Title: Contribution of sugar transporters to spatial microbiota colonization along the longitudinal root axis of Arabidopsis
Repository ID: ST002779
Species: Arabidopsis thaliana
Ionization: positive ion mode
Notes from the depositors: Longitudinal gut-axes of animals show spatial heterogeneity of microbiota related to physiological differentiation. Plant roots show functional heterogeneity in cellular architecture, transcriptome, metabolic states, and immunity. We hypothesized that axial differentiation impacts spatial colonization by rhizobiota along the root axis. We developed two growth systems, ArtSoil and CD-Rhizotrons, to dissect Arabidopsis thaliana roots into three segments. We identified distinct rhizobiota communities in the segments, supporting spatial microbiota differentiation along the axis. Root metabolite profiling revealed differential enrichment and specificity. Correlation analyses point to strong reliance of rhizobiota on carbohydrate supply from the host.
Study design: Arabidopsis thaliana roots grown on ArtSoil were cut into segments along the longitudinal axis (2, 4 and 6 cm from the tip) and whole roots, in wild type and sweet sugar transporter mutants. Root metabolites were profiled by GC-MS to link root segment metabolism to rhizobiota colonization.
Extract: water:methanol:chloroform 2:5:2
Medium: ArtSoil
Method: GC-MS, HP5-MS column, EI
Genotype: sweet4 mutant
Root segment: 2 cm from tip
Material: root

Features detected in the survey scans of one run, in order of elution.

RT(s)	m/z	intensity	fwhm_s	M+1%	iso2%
666	87.0	5.3e3	2	-	-
666	61.0	3.8e3	2	-	-
666	115.0	3.5e3	2	-	-
666	128.0	3.5e3	2	-	-
666	171.0	2.4e3	2	-	-
666	228.1	2.2e3	2	-	-
667	96.1	9.5e3	2	-	-
667	132.0	8.1e3	2	-	-
667	113.1	7.8e3	2	15	-
667	201.1	7.0e3	2	20	-
667	95.1	6.6e3	2	-	-
667	70.0	6.6e3	2	-	-
667	173.1	6.5e3	2	-	-
667	121.1	6.4e3	2	14	21
667	214.1	6.0e3	2	-	-
667	71.0	5.8e3	2	-	-
667	116.0	4.1e3	2	-	-
667	137.0	3.6e3	1	-	-
667	172.1	3.3e3	2	-	-
667	82.1	3.1e3	2	-	-
667	93.0	2.8e3	2	-	-
667	101.0	2.6e3	2	-	-
667	89.0	2.6e3	2	-	-
667	199.0	1.7e3	2	-	-
667	124.0	1.2e3	2	-	-
667	170.0	1.2e3	2	-	-
667	88.0	1.2e3	3	-	-
667	72.1	9.0e3	2	-	-
667	185.1	4.0e3	2	-	-
667	81.0	2.9e3	2	-	-
667	67.0	2.8e3	3	-	-
667	146.0	2.6e3	3	-	-
667	227.1	2.2e3	2	-	-
667	108.0	1.4e3	3	-	-
667	138.0	1.3e3	2	-	-
667	187.0	1.2e3	2	-	-
667	208.0	3.0e3	2	-	-
668	191.1	6.7e3	2	24	16
668	244.0	1.1e3	2	-	-
669	174.1	2.5e3	2	-	-
669	267.0	1.9e3	2	-	-
670	369.1	2.4e3	2	27	11
670	349.1	2.3e3	2	-	-
670	205.0	1.2e3	2	-	-
670	217.1	1.8e3	2	-	-
670	221.0	2.5e3	2	-	-
670	340.9	1.4e3	2	-	-
672	114.0	2.4e3	2	-	-
674	176.1	6.8e3	2	-	-
674	177.0	1.6e3	2	-	-
674	128.0	4.1e3	2	-	-
674	317.1	1.8e3	2	36	20
674	348.1	1.7e3	2	-	-
674	208.0	1.9e3	3	-	-
674	189.1	5.4e3	2	-	-
674	191.0	2.1e3	3	-	-
674	144.0	1.5e3	3	-	-
674	103.9	1.2e3	5	-	-
675	306.1	8.4e3	2	30	16
675	216.1	7.4e3	2	-	-
675	70.0	5.5e3	3	-	-
675	292.1	4.9e3	2	28	16
675	334.1	4.8e3	2	34	13
675	163.0	4.2e3	2	-	-
675	172.0	3.6e3	2	-	-
675	115.0	3.5e3	4	-	-
675	244.0	3.3e3	2	-	-
675	160.0	2.8e3	2	-	-
675	221.0	2.5e3	2	-	-
675	164.0	1.3e3	1	-	-
675	142.0	4.3e3	2	-	-
675	132.0	4.2e3	3	-	-
675	190.0	3.6e3	2	-	-
675	245.0	3.4e3	2	-	-
675	349.1	2.9e3	2	37	-
675	116.0	2.6e3	4	-	-
675	205.0	2.4e3	2	-	-
675	98.0	1.8e3	4	-	-
675	185.0	1.1e3	6	-	-
675	99.0	2.2e3	3	-	-
676	72.1	7.0e3	4	-	-
676	214.0	3.0e3	2	-	-
676	229.0	1.2e3	2	-	-
676	121.5	8.7e3	2	-	-
676	140.0	6.4e3	2	-	-
676	85.0	2.9e3	3	-	-
676	93.4	2.3e3	2	-	-
676	154.0	4.1e3	2	-	-
676	228.1	3.0e3	2	-	-
676	86.0	2.9e3	3	-	-
676	107.9	2.3e3	2	-	-
676	141.0	2.1e3	2	-	-
676	139.0	1.3e3	4	-	-
676	161.0	1.3e3	4	-	-
676	67.0	3.1e3	3	-	-
676	129.0	3.0e3	5	-	-
676	112.0	2.7e3	2	-	-
676	273.0	2.0e3	2	-	-
676	68.0	1.5e3	3	-	-
676	171.1	5.0e3	2	-	-
676	97.0	3.8e3	2	-	-
676	93.9	3.2e3	2	-	-
676	110.0	3.0e3	2	-	-
676	113.0	2.1e3	3	-	-
676	81.1	2.1e3	2	-	-
676	170.0	2.1e3	3	-	-
677	61.0	1.0e4	2	-	-
677	82.1	4.6e3	2	-	-
677	83.1	3.7e3	3	-	-
677	124.1	3.3e3	2	-	-
677	237.1	2.3e3	2	-	-
677	120.0	1.4e3	2	-	-
677	123.0	1.2e3	2	-	-
677	254.1	2.0e3	2	-	-
677	240.0	1.7e3	2	23	-
677	62.0	1.6e3	2	-	-
677	283.1	1.6e3	2	-	-
677	173.0	1.4e3	4	-	-
677	222.0	1.2e3	4	-	-
677	186.0	3.6e3	2	23	-
677	95.0	2.2e3	3	-	-
677	248.1	1.5e3	1	29	-
677	276.1	3.4e3	2	31	-
677	224.0	1.7e3	2	-	-
677	255.0	1.1e3	1	-	-
677	297.1	1.9e3	2	25	-
677	198.0	1.2e3	1	-	-
679	86.0	6.7e3	2	-	-
679	247.1	1.9e3	2	-	-
679	221.0	1.7e3	2	-	-
680	100.0	5.0e3	2	-	-
680	216.0	4.7e3	2	-	-
680	143.0	4.6e3	2	-	-
680	246.1	4.5e3	2	-	-
680	172.1	3.3e3	2	-	-
680	144.1	1.9e3	2	-	-
680	214.0	1.8e3	2	-	-
680	142.1	3.8e3	2	-	-
680	146.1	3.2e3	1	-	-
680	144.8	1.5e3	2	-	-
683	211.0	1.3e3	2	-	-
683	143.0	9.6e3	2	-	-
683	96.0	4.6e3	2	-	-
683	129.0	3.4e3	2	-	-
683	252.0	2.8e3	2	-	-
683	125.0	1.4e3	2	-	-
683	139.1	1.0e4	2	-	-
683	109.1	9.0e3	2	-	-
683	216.1	8.2e3	2	-	-
683	217.1	4.5e3	2	25	-
683	85.0	4.0e3	2	-	-
683	95.0	3.8e3	2	-	-
683	116.0	3.7e3	2	-	-
683	201.1	3.1e3	2	24	-
683	144.0	2.7e3	2	-	-
683	140.0	2.0e3	2	-	-
683	185.0	1.9e3	2	-	-
683	121.0	1.9e3	2	-	-
683	228.1	1.6e3	2	-	-
683	114.0	1.4e3	2	-	-
683	132.0	7.7e3	2	-	-
683	257.1	1.9e3	2	-	-
683	145.0	1.8e3	2	-	-
683	81.0	1.5e3	3	-	-
683	227.1	1.4e3	2	-	-
683	93.0	1.4e3	10	-	-
683	82.0	1.2e3	3	-	-
684	199.0	2.7e3	2	20	-
684	172.1	2.3e3	1	-	-
684	141.0	2.1e3	2	-	-
684	171.0	8.0e3	2	-	-
684	100.0	4.5e3	2	-	-
684	329.1	2.6e3	2	-	-
684	330.1	1.2e3	1	-	-
684	206.0	1.3e3	1	-	-
687	128.0	2.1e3	7	-	-
687	247.1	1.9e3	2	25	-
687	151.0	1.4e3	2	-	-
687	87.9	1.3e3	27	-	-
687	179.0	1.2e3	2	-	-
688	221.0	2.6e3	2	26	20
688	175.0	1.6e3	2	-	-
688	205.0	1.2e3	3	-	-
688	243.1	2.5e3	2	24	-
688	120.0	1.8e3	2	-	-
690	112.0	1.3e3	2	-	-
691	327.1	2.2e3	1	-	-
691	211.0	2.1e3	1	-	-
691	232.1	1.5e3	3	-	-
691	142.0	1.3e3	2	-	-
691	447.1	1.4e3	1	43	-
692	102.0	2.1e3	3	-	-
692	292.1	8.4e3	2	30	13
692	220.1	4.6e3	2	-	-
692	205.1	4.3e3	2	21	-
692	217.1	4.0e3	2	-	-
692	143.0	2.0e3	3	-	-
692	218.0	1.2e3	2	-	-
692	221.0	2.0e3	2	-	-
692	160.0	1.3e3	2	-	-
692	83.1	5.4e3	2	-	-
692	231.1	2.5e3	2	-	-
692	201.0	1.4e3	2	24	26
693	317.1	1.9e3	2	28	-
693	191.0	3.7e3	2	21	-
695	66.9	2.7e3	5	-	-
696	220.1	4.9e3	2	-	-
696	218.1	4.1e3	2	-	-
696	244.1	1.2e3	2	-	-
696	243.2	3.4e3	2	-	-
697	207.0	1.0e4	3	22	16
697	355.1	3.5e3	2	-	-
697	324.9	1.7e3	2	31	-
697	356.0	1.7e3	1	-	-
697	295.1	6.6e3	1	26	19
697	341.0	4.3e3	2	30	27
697	281.0	3.0e3	2	-	-
697	267.0	2.3e3	2	29	27
698	219.1	3.9e3	2	-	-
699	125.0	1.3e3	2	-	-
699	83.0	3.9e3	2	-	-
699	159.0	2.4e3	2	-	-
700	215.1	1.9e3	2	-	-
701	244.1	1.5e3	2	-	-
701	243.0	1.3e3	3	-	-
701	217.1	8.0e3	2	24	13
701	292.1	4.0e3	2	-	-
702	220.0	1.6e3	2	-	-
702	66.8	2.3e3	2	-	-
702	205.0	1.9e3	3	-	-
702	204.0	3.7e3	2	-	-
702	160.0	1.4e3	2	-	-
703	144.0	1.3e3	3	-	-
703	363.1	1.5e3	2	-	-
704	383.2	3.5e3	2	36	13
704	83.0	3.0e3	2	-	-
704	201.0	2.1e3	2	-	-
704	199.0	1.8e3	9	-	-
704	169.1	4.7e3	2	-	-
704	153.0	1.3e3	2	-	-
705	170.0	1.2e3	3	-	-
705	129.0	2.3e3	3	-	-
705	185.0	1.6e3	5	-	-
705	288.0	1.3e3	2	-	-
705	157.0	1.2e3	3	-	-
705	198.0	3.0e3	2	-	-
705	156.0	2.5e3	2	-	-
705	186.0	1.4e3	3	-	-
705	309.1	1.3e3	2	31	-
706	66.9	2.5e3	4	-	-
706	257.0	1.4e3	2	-	-
707	184.0	7.9e3	11	-	-
707	243.0	1.3e3	4	-	-
707	244.0	1.2e3	3	-	-
707	200.0	1.1e3	3	-	-
707	110.0	6.0e3	2	-	-
707	70.1	5.2e3	2	-	-
707	224.0	3.2e3	2	-	-
707	221.0	1.4e3	3	-	-
707	82.0	1.4e3	3	-	-
707	299.0	1.4e3	2	-	-
708	259.0	1.4e3	2	-	-
708	105.0	5.8e3	3	-	-
708	65.0	1.6e3	3	-	-
708	92.0	1.1e3	3	-	-
708	84.0	5.9e3	2	-	-
708	114.0	1.7e3	3	-	-
708	159.0	1.7e3	2	-	-
708	91.0	6.7e3	2	-	-
708	132.0	6.5e3	2	-	-
708	104.0	3.0e3	3	-	-
708	144.0	1.6e3	2	-	-
708	250.1	5.8e3	2	25	10
708	102.0	3.1e3	3	-	-
708	173.0	1.5e3	3	-	-
708	205.0	1.2e3	3	-	-
709	187.0	1.3e3	2	-	-
709	83.1	2.3e3	2	-	-
709	153.0	2.5e3	2	-	-
713	85.0	2.4e3	3	-	-
713	66.9	2.1e3	3	-	-
715	159.1	1.0e4	2	15	13
716	116.0	8.1e3	2	-	-
716	244.0	1.3e3	2	-	-
716	157.0	2.6e3	3	-	-
716	143.0	2.4e3	3	-	-
716	393.1	2.3e3	2	41	-
716	333.1	2.0e3	2	25	-
716	177.0	1.8e3	2	-	-
716	291.1	1.7e3	2	31	-
716	141.0	1.5e3	3	-	-
716	143.9	1.3e3	3	-	-
716	191.0	5.7e3	2	24	-
716	233.1	1.9e3	2	-	-
716	189.0	1.7e3	2	-	-
716	305.1	1.7e3	2	-	-
716	321.1	1.6e3	2	-	-
716	423.1	1.5e3	2	36	29
716	204.0	1.4e3	3	-	-
716	277.0	1.2e3	2	-	-
716	231.1	4.4e3	2	-	-
716	218.0	2.5e3	3	-	-
716	221.0	2.2e3	2	-	-
716	259.1	1.5e3	2	-	-
716	145.0	1.5e3	2	-	-
716	163.0	1.4e3	2	-	-
716	232.1	1.2e3	2	-	-
717	71.0	4.5e3	3	-	-
718	155.0	2.1e3	4	-	-
718	125.0	1.3e3	3	-	-
719	283.0	1.9e3	4	27	-
719	344.1	1.5e3	1	-	-
719	227.1	3.1e3	2	19	15
719	66.9	2.2e3	7	-	-
719	363.0	1.3e3	2	40	-
719	301.1	1.5e3	1	26	-
720	211.0	3.9e3	5	-	-
720	189.0	1.3e3	2	-	-
721	217.1	4.7e3	3	-	-
721	233.0	1.2e3	2	28	-
721	204.0	1.4e3	2	-	-
721	157.1	5.3e3	3	-	-
721	158.0	1.4e3	2	-	-
722	179.0	2.0e3	2	19	-
722	327.1	4.5e3	2	-	-
722	254.0	2.1e3	2	-	-
723	328.0	1.7e3	1	-	-
724	295.1	1.4e3	2	28	-
724	310.1	1.1e3	2	-	-
724	244.0	2.6e3	3	23	-
726	292.0	1.1e3	2	-	-
728	142.1	2.7e3	2	-	-
729	187.0	1.2e3	2	-	-
730	219.0	2.3e3	2	-	-
730	203.0	2.2e3	2	-	-
730	172.0	1.5e3	2	-	-
730	159.0	1.4e3	2	-	-
730	220.0	1.3e3	2	-	-
730	244.0	1.2e3	2	-	-
731	348.1	1.1e4	2	33	17
731	100.0	7.8e3	2	-	-
731	363.2	5.2e3	2	33	19
731	258.1	5.1e3	2	26	16
731	101.0	3.1e3	3	-	-
731	140.0	2.8e3	2	-	-
731	245.1	2.7e3	2	-	-
731	113.0	2.6e3	2	-	-
731	274.1	2.5e3	2	32	22
731	174.0	2.4e3	2	-	-
731	320.2	2.0e3	2	-	-
731	205.0	1.5e3	2	-	-
731	214.0	1.2e3	2	-	-
731	155.0	1.2e3	3	-	-
731	190.0	1.1e3	2	-	-
731	321.1	1.1e3	2	-	-
731	218.1	7.9e3	2	-	-
731	204.0	5.6e3	2	-	-
731	114.0	2.7e3	2	-	-
731	221.0	2.5e3	2	-	-
731	202.0	1.7e3	2	-	-
731	216.0	1.2e3	2	-	-
731	99.0	1.2e3	2	-	-
731	217.1	4.2e3	2	-	-
733	267.0	5.3e3	1	29	15
733	223.1	3.6e3	2	-	-
733	193.0	2.9e3	1	-	-
733	282.0	1.6e3	2	-	-
734	262.1	4.0e3	2	26	14
735	116.0	2.1e3	3	-	-
735	217.1	3.0e3	4	-	-
736	218.1	7.6e3	2	23	12
736	192.1	4.8e3	2	-	-
737	95.1	1.0e4	2	-	-
737	67.0	1.0e4	2	-	-
737	62.0	9.0e3	2	-	-
737	109.1	7.1e3	2	-	-
737	68.1	6.4e3	2	-	-
737	87.0	5.4e3	2	-	-
737	91.0	4.7e3	2	-	-
737	63.0	4.3e3	2	-	-
737	119.0	3.6e3	2	-	-
737	84.0	3.5e3	2	-	-
737	145.1	3.4e3	2	-	-
737	153.0	2.7e3	2	-	-
737	89.0	2.7e3	3	-	-
737	120.0	2.0e3	2	-	-
737	65.1	1.6e3	3	-	-
737	92.0	1.4e3	3	-	-
737	64.0	1.3e3	3	-	-
737	122.1	1.1e4	2	15	24
737	93.1	8.7e3	2	-	-
737	121.1	3.7e3	2	-	-
737	231.0	1.8e3	2	-	-
740	188.0	4.9e3	2	-	-
740	218.0	1.5e3	3	-	-
740	216.1	2.1e3	2	-	-
740	231.1	1.6e3	2	-	-
740	189.0	1.4e3	3	-	-
741	204.1	1.9e3	2	-	-
741	86.0	2.3e3	3	-	-
